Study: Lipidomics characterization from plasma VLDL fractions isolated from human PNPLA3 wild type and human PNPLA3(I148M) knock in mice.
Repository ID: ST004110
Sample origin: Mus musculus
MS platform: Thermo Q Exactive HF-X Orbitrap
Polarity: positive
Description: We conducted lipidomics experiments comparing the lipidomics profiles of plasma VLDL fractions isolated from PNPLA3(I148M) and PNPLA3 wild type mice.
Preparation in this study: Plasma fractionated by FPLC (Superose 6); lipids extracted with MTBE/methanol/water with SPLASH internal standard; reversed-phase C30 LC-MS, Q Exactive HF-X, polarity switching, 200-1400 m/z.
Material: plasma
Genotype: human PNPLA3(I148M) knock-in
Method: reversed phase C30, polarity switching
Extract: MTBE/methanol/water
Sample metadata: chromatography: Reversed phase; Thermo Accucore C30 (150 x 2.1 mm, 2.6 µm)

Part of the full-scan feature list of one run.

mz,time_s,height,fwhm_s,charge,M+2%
293.2087,1477,1.8e5,16,-,-
212.1395,1477,1.8e5,9,-,-
739.7044,1477,1.8e5,8,-,-
263.1866,1477,1.8e5,10,-,-
990.8660,1477,1.7e5,23,-,-
212.1758,1477,1.6e5,33,-,-
748.5246,1478,2.9e5,150,-,-
384.3473,1478,2.4e5,53,-,-
341.1117,1478,2.4e5,241,-,-
360.3237,1478,2.0e5,31,-,-
302.2337,1478,1.9e5,12,-,-
332.1489,1478,1.8e5,52,-,-
321.2644,1478,1.7e5,38,-,-
1183.1862,1478,1.6e5,4,-,-
466.3763,1478,1.4e5,10,-,-
565.5376,1479,2.3e5,86,-,-
279.1576,1479,1.7e5,15,-,-
249.1328,1479,1.6e5,11,-,-
309.1536,1479,1.5e5,17,-,-
313.1167,1480,2.8e5,185,-,-
390.2979,1480,2.7e5,109,-,-
207.1492,1480,2.0e5,10,-,-
1068.0780,1480,1.6e5,12,-,-
735.6385,1480,1.6e5,11,-,-
252.1451,1480,1.6e5,18,-,-
752.5214,1481,2.9e5,149,-,-
294.1552,1481,2.3e5,63,-,-
229.1048,1481,2.1e5,30,-,-
257.1360,1481,2.0e5,21,-,-
343.2456,1481,2.0e5,45,-,-
452.3582,1481,1.9e5,19,-,-
252.1812,1481,1.6e5,17,-,-
245.1360,1481,1.2e5,7,-,-
994.0734,1482,3.4e5,152,-,-
1013.9966,1482,2.0e5,45,-,-
830.7101,1482,1.9e5,20,-,-
372.2801,1482,1.9e5,37,-,-
338.2172,1482,1.4e5,9,-,-
272.1548,1483,3.7e5,149,-,-
337.1602,1483,2.1e5,81,-,-
224.9247,1483,1.8e5,32,-,-
494.4768,1483,1.5e5,7,-,-
408.3323,1483,1.9e5,14,-,-
556.4425,1484,2.7e5,150,-,-
320.2558,1484,2.1e5,61,-,-
668.6177,1484,2.0e5,10,-,-
859.7614,1484,1.6e5,10,-,-
264.1811,1484,1.6e5,11,-,-
798.7207,1484,1.4e5,8,-,-
637.6248,1485,2.5e5,97,-,-
279.1438,1485,2.2e5,21,-,-
518.2598,1485,2.0e5,8,-,-
313.9962,1486,2.2e5,37,-,-
235.1176,1486,2.1e5,33,-,-
335.9782,1486,1.6e5,6,-,-
393.2975,1486,1.4e5,10,-,-
395.1654,1486,1.4e5,9,-,-
421.3518,1487,2.4e5,52,-,-
261.0659,1487,1.9e5,60,-,-
537.5057,1487,1.9e5,8,-,-
791.6906,1487,1.9e5,11,-,-
663.6416,1487,1.5e5,5,-,-
339.2138,1487,1.4e5,7,-,-
286.2376,1488,1.9e5,44,-,-
211.0967,1489,1.7e5,12,-,-
743.6779,1490,1.9e5,40,-,-
216.1457,1490,1.6e5,8,-,-
730.6576,1490,1.6e5,7,-,-
240.1706,1491,2.4e5,98,-,-
302.2337,1491,2.0e5,12,-,-
830.7107,1491,1.9e5,4,-,-
365.1921,1491,1.8e5,24,-,-
295.1513,1491,1.8e5,5,-,-
335.2189,1492,2.0e5,33,-,-
694.6899,1492,1.9e5,35,-,-
565.5381,1492,1.9e5,12,-,-
381.3406,1492,1.6e5,9,-,-
658.5104,1492,1.5e5,10,-,-
341.2298,1492,1.4e5,6,-,-
235.1916,1493,1.5e5,12,-,-
349.2345,1493,1.5e5,24,-,-
338.2175,1494,1.8e5,19,-,-
230.1752,1494,1.5e5,8,-,-
209.1649,1494,1.5e5,31,-,-
701.5831,1494,1.3e5,6,-,-
283.0802,1495,3.8e5,164,-,-
1077.1613,1495,2.1e5,37,-,-
432.2805,1495,1.5e5,10,-,-
354.2852,1495,1.4e5,6,-,-
537.5059,1496,2.2e5,24,-,-
212.1757,1496,1.8e5,18,-,-
297.1921,1496,1.4e5,8,-,-
201.1598,1497,3.8e5,114,-,-
986.8902,1497,3.4e5,142,-,-
1072.0629,1497,2.4e5,24,-,-
291.2539,1497,2.3e5,80,-,-
267.1567,1497,2.3e5,128,-,-
477.4783,1497,2.1e5,36,-,-
542.4267,1497,1.9e5,26,-,-
360.3236,1497,1.9e5,27,-,-
815.7177,1497,1.7e5,9,-,-
524.3674,1497,1.7e5,19,-,-
272.1857,1497,1.7e5,26,-,-
740.5780,1497,2.4e5,127,-,-
430.3641,1497,2.3e5,27,-,-
1182.1842,1497,2.2e5,19,-,-
240.1453,1497,2.2e5,92,-,-
561.5724,1497,2.1e5,30,-,-
327.1776,1497,1.9e5,16,-,-
571.4619,1497,1.7e5,8,-,-
605.6001,1497,1.6e5,17,-,-
291.1561,1497,1.5e5,8,-,-
202.1438,1498,3.1e5,266,-,-
356.2853,1498,2.2e5,99,-,-
452.3582,1498,2.1e5,21,-,-
432.2382,1498,2.1e5,41,-,-
469.3933,1498,2.0e5,43,-,-
329.0051,1498,1.9e5,68,-,-
421.3648,1498,1.9e5,9,-,-
210.0850,1498,1.7e5,15,-,-
769.6921,1498,1.6e5,6,-,-
440.3139,1498,1.5e5,31,-,-
242.1248,1498,1.5e5,7,-,-
222.1348,1499,2.1e5,31,-,-
263.0815,1499,1.9e5,53,-,-
658.5107,1499,1.9e5,13,-,-
830.7109,1499,1.8e5,7,-,-
293.2084,1499,1.5e5,14,-,-
329.1569,1499,1.5e5,4,-,-
969.8898,1499,1.5e5,9,-,-
518.2601,1500,1.9e5,27,-,-
216.1457,1500,1.6e5,9,-,-
909.9776,1500,1.6e5,16,-,-
522.5089,1500,1.4e5,7,-,-
859.7616,1501,1.9e5,13,-,-
246.1203,1501,1.8e5,17,-,-
494.4773,1501,1.7e5,10,-,-
279.1574,1501,1.7e5,16,-,-
293.1970,1501,1.5e5,12,-,-
351.2138,1501,1.3e5,8,-,-
222.1712,1501,1.3e5,4,-,-
791.6895,1503,2.2e5,8,-,-
549.4818,1503,2.0e5,35,-,-
266.1727,1504,3.4e5,147,-,-
224.1501,1504,2.0e5,17,-,-
547.2889,1504,1.9e5,21,-,-
475.3938,1504,1.5e5,13,-,-
619.5964,1505,1.8e5,14,-,-
740.7021,1505,1.7e5,25,-,-
277.2021,1506,2.1e5,11,-,-
224.9232,1506,1.8e5,4,-,-
297.1920,1506,1.7e5,10,-,-
295.1513,1506,1.4e5,5,-,-
432.2806,1507,1.9e5,10,-,-
327.0081,1507,1.9e5,31,-,-
1040.0466,1507,1.8e5,10,-,-
261.0658,1507,1.5e5,6,-,-
686.4400,1507,1.2e5,10,-,-
381.3401,1508,1.6e5,10,-,-
743.6780,1508,1.5e5,10,-,-
722.7208,1508,1.5e5,7,-,-
565.5372,1509,2.0e5,12,-,-
214.0897,1509,1.6e5,10,-,-
216.1595,1509,1.5e5,8,-,-
735.6378,1509,1.3e5,4,-,-
344.1761,1510,3.7e5,149,-,-
259.1401,1510,2.7e5,456,-,-
659.6042,1510,2.4e5,145,-,-
214.1801,1510,1.7e5,17,-,-
593.5689,1510,1.6e5,14,-,-
770.6901,1511,3.4e5,147,-,-
304.1211,1511,2.6e5,39,-,-
1068.0790,1511,2.2e5,28,-,-
990.8664,1511,2.2e5,16,-,-
453.3254,1511,1.8e5,13,-,-
1078.1658,1511,1.6e5,5,-,-
669.6286,1511,1.5e5,7,-,-
744.6746,1511,2.0e5,46,-,-
1013.9959,1511,1.9e5,6,-,-
222.1713,1511,1.4e5,9,-,-
340.3322,1512,1.9e5,25,-,-
408.3323,1512,1.9e5,24,-,-
365.1549,1512,1.8e5,8,-,-
229.1048,1512,1.7e5,4,-,-
235.1915,1512,1.6e5,7,-,-
245.1360,1512,1.6e5,26,-,-
466.3768,1512,1.2e5,6,-,-
1155.1556,1513,2.7e5,178,-,-
719.6506,1513,2.3e5,15,-,-
577.5696,1513,2.3e5,9,-,-
262.0503,1513,2.0e5,12,-,-
769.6922,1513,1.9e5,9,-,-
261.2424,1513,1.8e5,19,-,-
791.6895,1513,1.5e5,4,-,-
231.1200,1514,2.3e5,45,-,-
496.3847,1514,1.3e5,5,-,-
321.2644,1515,2.1e5,24,-,-
257.1362,1515,1.6e5,5,-,-
338.2177,1517,1.6e5,5,-,-
248.0454,1518,3.2e5,25,-,-
